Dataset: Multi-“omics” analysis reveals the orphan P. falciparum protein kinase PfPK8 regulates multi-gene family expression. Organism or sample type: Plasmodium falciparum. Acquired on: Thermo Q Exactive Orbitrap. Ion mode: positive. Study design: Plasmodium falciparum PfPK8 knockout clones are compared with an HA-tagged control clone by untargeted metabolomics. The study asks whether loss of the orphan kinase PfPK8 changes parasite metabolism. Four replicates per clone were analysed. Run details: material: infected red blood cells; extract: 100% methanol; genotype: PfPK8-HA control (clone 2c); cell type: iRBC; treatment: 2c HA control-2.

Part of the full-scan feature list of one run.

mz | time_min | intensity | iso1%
662.715 | 4.47 | 1.4e6 | -
641.206 | 4.47 | 1.3e6 | -
632.000 | 4.49 | 2.4e6 | -
666.199 | 4.49 | 2.1e6 | -
623.095 | 4.49 | 1.4e6 | -
640.805 | 4.50 | 2.8e6 | -
644.318 | 4.52 | 1.7e6 | -
646.520 | 4.52 | 1.6e6 | -
724.790 | 4.52 | 1.5e6 | -
672.025 | 4.54 | 1.9e6 | -
662.818 | 4.54 | 1.7e6 | -
658.514 | 4.54 | 1.7e6 | -
700.219 | 4.54 | 1.3e6 | -
690.434 | 4.55 | 1.9e6 | -
705.221 | 4.55 | 1.6e6 | -
624.395 | 4.57 | 1.5e6 | -
685.878 | 4.57 | 1.4e6 | -
671.924 | 4.57 | 1.4e6 | -
661.419 | 4.57 | 1.4e6 | -
641.852 | 4.57 | 1.3e6 | -
714.894 | 4.57 | 1.3e6 | -
671.523 | 4.58 | 1.7e6 | -
702.742 | 4.58 | 1.4e6 | -
641.630 | 4.60 | 1.8e6 | -
667.622 | 4.60 | 1.5e6 | -
710.335 | 4.60 | 1.4e6 | -
636.956 | 4.60 | 1.4e6 | -
690.657 | 4.60 | 1.3e6 | -
656.415 | 4.61 | 2.4e6 | -
667.522 | 4.61 | 2.0e6 | -
654.314 | 4.63 | 1.6e6 | -
662.719 | 4.63 | 1.6e6 | -
636.604 | 4.64 | 1.6e6 | -
524.371 | 4.66 | 3.0e6 | 46
522.355 | 4.67 | 4.5e6 | 28
189.112 | 4.67 | 1.7e6 | -
627.597 | 4.69 | 1.3e6 | -
649.911 | 4.73 | 1.7e6 | -
520.339 | 4.73 | 1.6e6 | -
658.415 | 4.73 | 1.4e6 | -
